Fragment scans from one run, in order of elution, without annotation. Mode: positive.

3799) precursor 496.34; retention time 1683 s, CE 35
478.38 : 100.0
184.06 : 37.2
479.46 : 19.5

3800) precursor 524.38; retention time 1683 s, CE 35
506.42 : 100.0
184.16 : 40.7
507.46 : 27.3

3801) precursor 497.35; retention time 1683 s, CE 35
478.42 : 100.0
184.08 : 39.9
479.42 : 25.4
480.37 : 2.9
185.21 : 2.8

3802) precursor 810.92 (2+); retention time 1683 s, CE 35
736.48 : 100.0
737.10 : 77.5
680.54 : 56.0
679.81 : 48.8
722.80 : 34.1
788.15 : 28.1
1164.61 : 27.8
666.17 : 24.5
1165.55 : 20.5
1065.54 : 16.0
1221.63 : 14.6
738.06 : 12.0
793.18 : 10.6
794.03 : 10.0

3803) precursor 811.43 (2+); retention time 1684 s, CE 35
736.43 : 100.0
680.06 : 91.2
737.11 : 72.6
1164.58 : 27.7
722.76 : 23.9
788.66 : 21.2
1165.59 : 18.0
666.16 : 17.7
787.81 : 17.5
681.19 : 15.6
1221.62 : 14.7
1065.53 : 11.3
793.20 : 11.0
727.63 : 10.3

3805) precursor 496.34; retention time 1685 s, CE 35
478.43 : 100.0
184.18 : 42.2
479.43 : 21.1

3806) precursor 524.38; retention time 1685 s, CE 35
506.41 : 100.0
184.10 : 40.3
507.37 : 26.1

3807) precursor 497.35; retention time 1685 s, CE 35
478.43 : 100.0
184.22 : 40.3
479.46 : 26.0
480.46 : 3.0
185.14 : 2.9

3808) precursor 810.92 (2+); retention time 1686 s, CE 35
736.62 : 100.0
680.08 : 64.8
737.57 : 22.1
722.67 : 20.7
666.08 : 17.1
788.24 : 16.7
1164.58 : 15.8
680.91 : 11.4
1065.45 : 10.5
793.52 : 9.5
1165.52 : 9.5
1221.69 : 8.5
671.43 : 6.1
1222.66 : 5.7

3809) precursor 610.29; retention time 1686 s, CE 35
397.19 : 100.0
448.28 : 97.4
398.27 : 25.7
577.34 : 24.7
449.28 : 24.0
436.20 : 16.7
195.09 : 14.6
365.29 : 12.8
368.24 : 9.8
236.22 : 9.5
578.33 : 9.3
366.30 : 4.3
399.38 : 4.1
450.29 : 3.7

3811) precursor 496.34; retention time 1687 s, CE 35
478.39 : 100.0
184.14 : 41.3
479.48 : 19.7

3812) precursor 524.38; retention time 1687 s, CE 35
506.44 : 100.0
184.18 : 37.4
507.52 : 24.7
185.22 : 2.6

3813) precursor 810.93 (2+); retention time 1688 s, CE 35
736.70 : 100.0
680.59 : 32.5
679.85 : 28.7
1164.66 : 18.7
737.63 : 15.8
722.63 : 13.5
1165.54 : 13.1
665.90 : 12.0
788.60 : 11.9
666.71 : 10.5
787.91 : 9.3
793.34 : 8.7
1065.57 : 8.3
1221.65 : 7.1

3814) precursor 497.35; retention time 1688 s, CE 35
478.39 : 100.0
184.12 : 38.4
479.41 : 24.0
480.34 : 3.5
185.24 : 2.9

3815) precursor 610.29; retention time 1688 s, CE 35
397.30 : 100.0
448.28 : 99.9
398.37 : 31.7
577.34 : 26.5
449.28 : 22.5
195.14 : 16.3
436.22 : 16.0
368.17 : 13.7
365.31 : 13.4
578.29 : 9.7
236.15 : 7.4
396.39 : 7.1
366.28 : 6.0
450.31 : 4.6

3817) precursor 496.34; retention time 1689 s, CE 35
478.40 : 100.0
184.12 : 43.2
479.50 : 28.8

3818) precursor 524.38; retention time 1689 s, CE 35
506.42 : 100.0
184.18 : 39.1
507.46 : 24.4

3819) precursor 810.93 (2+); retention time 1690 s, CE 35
680.09 : 100.0
736.36 : 98.0
736.99 : 80.9
1164.58 : 32.5
666.16 : 29.6
788.13 : 29.1
722.73 : 26.6
681.05 : 25.9
737.65 : 23.4
1165.57 : 21.0
1065.61 : 15.6
1221.53 : 15.3
793.37 : 9.9
1222.62 : 9.3

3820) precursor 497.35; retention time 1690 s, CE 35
478.40 : 100.0
184.13 : 38.7
479.36 : 25.0
480.29 : 3.2

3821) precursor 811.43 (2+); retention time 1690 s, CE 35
736.64 : 100.0
679.85 : 33.7
680.54 : 31.7
737.76 : 21.9
788.15 : 20.8
1164.54 : 18.3
722.64 : 17.1
666.14 : 13.1
1165.56 : 12.1
793.56 : 7.6
1065.48 : 6.9
1221.56 : 6.9
1222.66 : 5.0
308.27 : 4.9

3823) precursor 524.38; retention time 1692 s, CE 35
506.40 : 100.0
184.10 : 40.2
507.46 : 26.7

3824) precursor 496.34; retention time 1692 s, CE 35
478.38 : 100.0
184.11 : 44.4
479.39 : 19.2

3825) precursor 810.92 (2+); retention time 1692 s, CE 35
680.10 : 100.0
736.42 : 93.8
737.06 : 92.7
722.59 : 31.8
1164.64 : 30.8
666.12 : 28.1
788.61 : 20.5
1165.58 : 20.0
793.24 : 17.1
1065.52 : 16.8
680.94 : 16.0
787.86 : 15.4
1221.57 : 14.6
1222.57 : 11.5

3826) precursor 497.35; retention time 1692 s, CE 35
478.38 : 100.0
184.09 : 38.4
479.36 : 23.9
480.39 : 3.7
185.15 : 2.6

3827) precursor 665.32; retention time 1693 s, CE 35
647.09 : 100.0
283.26 : 79.9
437.36 : 74.1
455.04 : 71.3
473.26 : 66.3
475.17 : 57.3
629.34 : 48.6
301.13 : 40.8
472.58 : 13.9
429.13 : 12.7
474.42 : 10.3
257.21 : 9.2
271.21 : 8.6
419.29 : 8.4

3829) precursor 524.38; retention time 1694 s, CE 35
506.49 : 100.0
184.09 : 40.5
507.52 : 26.0
185.07 : 2.5

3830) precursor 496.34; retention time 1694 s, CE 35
478.36 : 100.0
184.07 : 46.8
479.50 : 24.1

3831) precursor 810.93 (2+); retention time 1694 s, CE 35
736.68 : 100.0
680.06 : 58.2
737.53 : 19.3
1164.60 : 18.7
722.64 : 14.9
666.10 : 14.6
1165.55 : 11.9
680.89 : 11.6
1065.56 : 11.6
1221.55 : 11.0
787.90 : 9.1
788.59 : 8.7
793.59 : 6.9
1222.62 : 5.5

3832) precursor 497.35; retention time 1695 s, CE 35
478.40 : 100.0
184.18 : 39.7
479.36 : 20.1
480.40 : 4.9

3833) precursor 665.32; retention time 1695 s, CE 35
647.18 : 100.0
455.32 : 81.6
475.00 : 76.9
473.11 : 76.6
283.28 : 68.2
437.35 : 58.6
301.20 : 42.5
629.40 : 40.4
454.70 : 19.3
271.18 : 12.1
429.40 : 11.3
217.22 : 9.5
419.50 : 9.0
646.09 : 8.8

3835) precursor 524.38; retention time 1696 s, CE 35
506.42 : 100.0
184.12 : 42.7
507.47 : 25.9
185.14 : 2.0

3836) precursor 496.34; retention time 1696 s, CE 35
478.43 : 100.0
184.06 : 49.8
479.43 : 18.8
185.06 : 3.0

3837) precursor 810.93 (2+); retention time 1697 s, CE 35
736.63 : 100.0
680.09 : 55.2
737.60 : 19.2
1164.63 : 18.2
666.08 : 16.1
722.53 : 15.3
680.89 : 14.3
788.57 : 10.4
1221.58 : 9.8
1065.55 : 8.9
1165.63 : 8.7
793.20 : 8.5
787.92 : 7.5
727.61 : 7.0

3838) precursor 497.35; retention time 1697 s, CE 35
478.42 : 100.0
184.22 : 42.9
479.40 : 23.1
480.41 : 3.1
185.16 : 2.1

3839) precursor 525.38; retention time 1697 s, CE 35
506.43 : 100.0
184.10 : 34.1
507.44 : 24.4
508.41 : 3.6
185.33 : 2.5

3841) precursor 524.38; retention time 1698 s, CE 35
506.43 : 100.0
184.12 : 45.1
507.47 : 23.5

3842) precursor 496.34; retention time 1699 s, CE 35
478.36 : 100.0
184.10 : 37.1
479.47 : 20.6
185.20 : 2.9

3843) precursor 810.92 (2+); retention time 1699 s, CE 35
737.07 : 100.0
736.40 : 90.9
680.06 : 82.2
1164.62 : 32.6
666.07 : 31.8
788.05 : 29.2
722.67 : 26.6
1165.63 : 19.0
680.98 : 18.4
1065.55 : 15.8
793.15 : 15.4
1221.56 : 13.4
794.15 : 11.0
1166.63 : 9.1

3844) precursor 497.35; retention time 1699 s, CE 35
478.41 : 100.0
184.11 : 40.2
479.45 : 24.8
480.41 : 3.4
185.15 : 2.6

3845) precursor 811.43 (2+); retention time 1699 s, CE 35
680.11 : 100.0
737.08 : 95.9
736.35 : 91.9
788.20 : 28.2
1164.57 : 28.1
666.07 : 24.1
722.65 : 21.8
1165.52 : 18.9
681.13 : 17.0
1065.55 : 13.5
1221.55 : 13.0
738.12 : 10.2
793.20 : 10.1
1222.58 : 9.1

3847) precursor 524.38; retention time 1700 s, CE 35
506.41 : 100.0
184.08 : 42.0
507.44 : 23.8
185.02 : 2.0

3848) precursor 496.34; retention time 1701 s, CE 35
478.35 : 100.0
184.09 : 47.0
479.47 : 25.2
185.20 : 3.2

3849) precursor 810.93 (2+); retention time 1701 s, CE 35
736.41 : 100.0
737.09 : 98.4
680.11 : 83.6
1164.59 : 31.8
666.10 : 27.3
681.05 : 22.4
1165.63 : 18.8
788.63 : 18.6
722.43 : 17.3
723.13 : 16.9
1221.65 : 16.6
787.89 : 16.0
1065.52 : 13.9
727.66 : 12.4

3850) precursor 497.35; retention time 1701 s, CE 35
478.43 : 100.0
184.07 : 38.0
479.45 : 21.3
480.47 : 2.5
185.18 : 2.3

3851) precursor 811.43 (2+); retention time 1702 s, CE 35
736.35 : 100.0
737.15 : 95.2
680.12 : 88.4
1164.60 : 30.4
666.15 : 27.6
1165.66 : 18.0
723.15 : 16.9
681.06 : 16.1
722.35 : 15.2
788.71 : 15.1
787.93 : 13.2
1221.59 : 13.2
1065.46 : 11.2
793.69 : 9.9

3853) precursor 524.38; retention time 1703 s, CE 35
506.43 : 100.0
184.11 : 41.9
507.53 : 28.1

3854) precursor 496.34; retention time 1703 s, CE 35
478.39 : 100.0
184.13 : 42.8
479.48 : 27.3
185.26 : 2.1

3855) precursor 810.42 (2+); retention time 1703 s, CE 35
737.17 : 100.0
680.06 : 81.8
736.42 : 81.2
666.12 : 28.3
788.19 : 28.2
1164.57 : 28.0
722.73 : 26.8
681.06 : 23.6
1065.55 : 13.7
1165.68 : 13.4
1221.56 : 11.6
727.68 : 8.7
789.12 : 8.2
793.53 : 7.8

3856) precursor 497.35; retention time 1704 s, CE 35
478.39 : 100.0
184.07 : 40.9
479.42 : 22.7
480.50 : 3.3
185.15 : 2.5

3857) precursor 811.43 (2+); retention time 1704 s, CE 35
736.61 : 100.0
680.10 : 60.0
737.64 : 22.9
1164.55 : 20.8
788.13 : 17.8
666.08 : 17.3
681.04 : 15.9
1165.60 : 10.7
722.48 : 10.6
1065.50 : 9.4
727.88 : 8.5
793.27 : 7.7
1221.63 : 7.1
723.29 : 7.0

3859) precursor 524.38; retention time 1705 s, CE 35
506.48 : 100.0
184.19 : 42.3
507.55 : 24.7

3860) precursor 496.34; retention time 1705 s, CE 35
478.38 : 100.0
184.11 : 43.0
479.40 : 24.6
185.04 : 2.1

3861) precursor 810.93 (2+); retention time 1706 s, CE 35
736.41 : 100.0
680.11 : 91.9
737.13 : 84.0
666.10 : 33.5
1164.68 : 27.1
681.16 : 20.8
1165.61 : 20.4
788.54 : 18.1
1221.70 : 14.9
722.44 : 14.4
1065.57 : 14.1
793.31 : 11.4
723.17 : 10.6
1222.70 : 10.3

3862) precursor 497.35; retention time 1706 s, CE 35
478.38 : 100.0
184.12 : 36.3
479.39 : 27.0
480.54 : 4.8
185.19 : 2.7

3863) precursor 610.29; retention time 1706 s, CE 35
397.26 : 100.0
448.30 : 92.0
398.33 : 23.7
577.32 : 22.5
449.28 : 21.4
195.15 : 15.7
436.17 : 14.1
365.24 : 11.3
368.28 : 10.0
578.33 : 8.3
236.26 : 7.3
366.27 : 5.7
399.36 : 4.9
592.38 : 4.0

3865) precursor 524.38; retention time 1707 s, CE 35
506.41 : 100.0
184.08 : 41.1
507.40 : 26.1

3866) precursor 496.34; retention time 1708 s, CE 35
478.42 : 100.0
184.18 : 41.5
479.46 : 25.9

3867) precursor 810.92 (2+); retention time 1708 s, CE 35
680.09 : 100.0
736.38 : 95.7
737.05 : 88.2
1164.59 : 33.4
666.08 : 28.7
1165.61 : 23.5
787.95 : 21.6
1065.53 : 18.0
793.24 : 17.4
723.23 : 14.5
788.67 : 14.3
1221.61 : 12.1
722.44 : 12.0
681.04 : 11.0

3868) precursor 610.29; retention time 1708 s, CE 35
448.29 : 100.0
397.28 : 89.6
398.29 : 25.3
449.30 : 24.7
577.33 : 24.1
195.15 : 16.7
436.28 : 13.0
365.30 : 12.3
396.58 : 10.0
236.16 : 8.9
368.25 : 8.8
578.39 : 5.9
366.36 : 5.3
434.26 : 4.6

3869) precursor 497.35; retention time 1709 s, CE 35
478.39 : 100.0
184.07 : 40.7
479.41 : 25.5
480.41 : 4.3
185.20 : 2.6

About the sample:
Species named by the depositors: Solanum melongena
Mass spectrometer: LTQ-FT (Thermo Fisher Scientific)
This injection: organism: Solanum melongena; cultivar: Senryounigou; tissue: fruit
Title: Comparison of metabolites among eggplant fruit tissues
